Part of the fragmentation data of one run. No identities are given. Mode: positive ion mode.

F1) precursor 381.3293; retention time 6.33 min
• 75.9974|0.006
• 90.9769|0.007
• 113.0168|0.015
• 115.0504|0.005
• 125.9111|0.006
• 129.0479|0.121
• 131.0272|0.009
• 145.0427|0.167
• 147.0216|0.007
• 305.0152|0.007
• 305.0466|0.014
• 305.0756|0.011
• 347.2877|0.026
• 363.3178|0.055
• 365.2991|0.036
• 381.3293|1.000

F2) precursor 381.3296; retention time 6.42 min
• 113.0169|0.014
• 129.0480|0.114
• 131.0274|0.022
• 145.0427|0.144
• 147.0216|0.011
• 340.3557|0.005
• 345.2698|0.006
• 347.2878|0.021
• 363.3190|0.070
• 365.2983|0.033
• 381.3293|1.000

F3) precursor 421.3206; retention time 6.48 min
• 85.1017|0.597
• 86.1050|0.236
• 149.0233|1.000
• 150.0266|0.843
• 151.0284|0.387
• 152.0158|0.031
• 167.0340|0.040
• 168.0373|0.068
• 376.2021|0.054

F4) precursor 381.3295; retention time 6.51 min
• 113.0168|0.008
• 129.0480|0.114
• 131.0276|0.020
• 145.0428|0.160
• 147.0224|0.008
• 340.3574|0.008
• 345.2719|0.007
• 347.2871|0.021
• 363.3186|0.073
• 365.2982|0.032
• 381.3295|1.000

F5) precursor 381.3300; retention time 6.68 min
• 88.0761|0.023
• 129.0481|0.103
• 131.0271|0.017
• 145.0427|0.147
• 302.2209|0.045
• 304.9494|0.020
• 340.3571|0.512
• 347.2872|0.016
• 363.3191|0.072
• 365.2983|0.027
• 381.3293|1.000

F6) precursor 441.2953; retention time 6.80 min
• 89.0602|0.237
• 113.0845|0.053
• 119.8646|0.050
• 133.0866|0.156
• 177.1128|0.101
• 198.9917|0.073
• 221.1378|0.060
• 304.8798|0.057
• 304.9123|0.141
• 304.9425|0.100
• 373.8172|0.055
• 396.3388|0.171
• 441.2968|1.000

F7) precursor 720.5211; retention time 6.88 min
• 183.0917|0.463
• 184.1000|0.037
• 210.0793|0.034
• 211.0865|1.000
• 227.1541|0.064
• 253.1335|0.308
• 405.3264|0.065

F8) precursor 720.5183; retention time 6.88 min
• 183.0917|0.453
• 210.0790|0.047
• 211.0865|1.000
• 227.1542|0.079
• 253.1333|0.361
• 405.3271|0.057
• 675.4622|0.036

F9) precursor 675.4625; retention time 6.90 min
• 92.0502|0.045
• 183.0917|0.499
• 210.0785|0.069
• 211.0866|1.000
• 227.1546|0.060
• 253.1334|0.244
• 405.3271|0.046
• 423.3379|0.036
• 437.2330|0.034

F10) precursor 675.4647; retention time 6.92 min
• 92.0500|0.052
• 183.0917|0.480
• 184.0995|0.035
• 210.0785|0.056
• 211.0866|1.000
• 227.1545|0.075
• 253.1333|0.280
• 304.9209|0.031
• 405.3272|0.063

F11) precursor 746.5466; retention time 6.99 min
• 89.0602|0.216
• 92.0499|0.042
• 133.0859|0.146
• 177.1121|0.042
• 183.0917|0.458
• 184.1000|0.033
• 210.0790|0.052
• 211.0866|1.000
• 227.1542|0.065
• 253.1333|0.326
• 431.3432|0.064
• 701.4760|0.036

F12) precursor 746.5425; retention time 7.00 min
• 87.0445|0.036
• 89.0603|0.203
• 133.0860|0.111
• 177.1121|0.034
• 183.0917|0.438
• 184.0996|0.040
• 210.0788|0.040
• 211.0866|1.000
• 227.1547|0.081
• 253.1336|0.291
• 431.3442|0.065
• 437.2325|0.036
• 701.4741|0.031

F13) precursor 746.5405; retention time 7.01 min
• 89.0602|0.116
• 92.0500|0.038
• 133.0860|0.063
• 183.0917|0.465
• 210.0789|0.044
• 211.0865|1.000
• 227.1537|0.076
• 253.1333|0.337
• 431.3416|0.065
• 437.2336|0.035
• 701.4847|0.039

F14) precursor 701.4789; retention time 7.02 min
• 92.0499|0.036
• 183.0917|0.487
• 184.0996|0.042
• 210.0785|0.046
• 211.0865|1.000
• 227.1543|0.079
• 253.1334|0.260
• 431.3426|0.055

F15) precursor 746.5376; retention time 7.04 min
• 89.0602|0.040
• 92.0499|0.041
• 183.0917|0.478
• 184.0992|0.036
• 210.0784|0.045
• 211.0865|1.000
• 227.1542|0.074
• 253.1333|0.351
• 431.3418|0.069
• 437.2334|0.033
• 701.4804|0.033

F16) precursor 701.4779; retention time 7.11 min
• 92.0500|0.037
• 183.0916|0.497
• 210.0796|0.049
• 211.0865|1.000
• 227.1544|0.088
• 253.1334|0.266
• 431.3419|0.062

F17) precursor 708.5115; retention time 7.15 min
• 327.0780|0.103
• 383.1404|0.269
• 439.2031|0.510
• 495.2657|1.000
• 551.3282|0.516
• 607.3907|0.547
• 663.4535|0.482

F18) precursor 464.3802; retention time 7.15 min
• 85.1017|0.232
• 149.0234|1.000
• 167.0337|0.149
• 293.1735|0.033
• 419.3337|0.111
• 423.3764|0.033

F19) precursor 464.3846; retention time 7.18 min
• 85.1017|0.184
• 127.1119|0.070
• 149.0234|1.000
• 167.0338|0.167
• 419.3336|0.071

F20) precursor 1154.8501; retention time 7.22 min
• 327.0766|0.057
• 383.1400|0.169
• 439.2029|0.433
• 495.2660|1.000
• 551.3291|0.506
• 607.2996|0.043
• 607.3913|0.538
• 663.4539|0.725
• 708.5049|0.077

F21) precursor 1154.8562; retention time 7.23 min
• 304.9336|0.051
• 304.9626|0.060
• 304.9910|0.056
• 327.0781|0.057
• 383.1387|0.174
• 439.2037|0.451
• 495.2657|1.000
• 551.3290|0.618
• 607.3911|0.557
• 663.4540|0.887
• 708.5087|0.044
• 946.8437|0.035

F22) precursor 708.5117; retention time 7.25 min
• 327.0778|0.108
• 383.1404|0.269
• 439.2029|0.530
• 495.2657|1.000
• 551.3283|0.523
• 607.3908|0.571
• 663.4534|0.481

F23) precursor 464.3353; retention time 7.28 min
• 85.1018|0.138
• 127.1119|0.207
• 149.0235|1.000
• 167.0340|0.154
• 419.3356|0.066

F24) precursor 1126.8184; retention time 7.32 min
• 149.0234|0.042
• 327.0775|0.068
• 383.1406|0.204
• 439.2029|0.464
• 495.2657|1.000
• 551.2465|0.030
• 551.3283|0.517
• 607.3909|0.508
• 663.4534|0.658

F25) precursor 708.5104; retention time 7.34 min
• 327.0776|0.096
• 383.1406|0.252
• 439.2029|0.537
• 495.2658|1.000
• 551.3284|0.543
• 607.3908|0.602
• 663.4534|0.511

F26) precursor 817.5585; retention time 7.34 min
• 189.0161|0.055
• 329.1721|0.136
• 371.2192|0.580
• 469.3289|1.000

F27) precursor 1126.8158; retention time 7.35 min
• 149.0235|0.065
• 327.0774|0.066
• 383.1397|0.176
• 439.2032|0.427
• 495.2659|1.000
• 551.3286|0.519
• 607.3911|0.519
• 663.4537|0.654

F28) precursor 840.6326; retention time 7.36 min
• 85.1018|0.108
• 149.0234|1.000
• 167.0337|0.204
• 205.0860|0.040
• 307.1898|0.039
• 394.3451|0.049
• 447.3487|0.030

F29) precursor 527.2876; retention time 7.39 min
• 80.9485|1.000
• 82.9500|0.031
• 89.0603|0.051
• 189.0165|0.042
• 257.9185|0.030
• 283.0428|0.032
• 297.9910|0.030
• 304.9663|0.066
• 304.9937|0.040
• 329.1715|0.103
• 469.3291|0.881
• 469.3970|0.043

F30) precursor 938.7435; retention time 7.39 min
• 85.1017|0.110
• 141.1637|0.044
• 149.0233|1.000
• 167.0339|0.281
• 307.1902|0.062
• 447.3467|0.037

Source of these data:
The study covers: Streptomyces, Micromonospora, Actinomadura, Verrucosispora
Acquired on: Q Exactive
Extract: ethyl acetate
Strain: PTE-032
Medium: medium A1
Time: 7 days
Method: Q Exactive, C18, positive mode
Material: bacterial culture crude extract
Project: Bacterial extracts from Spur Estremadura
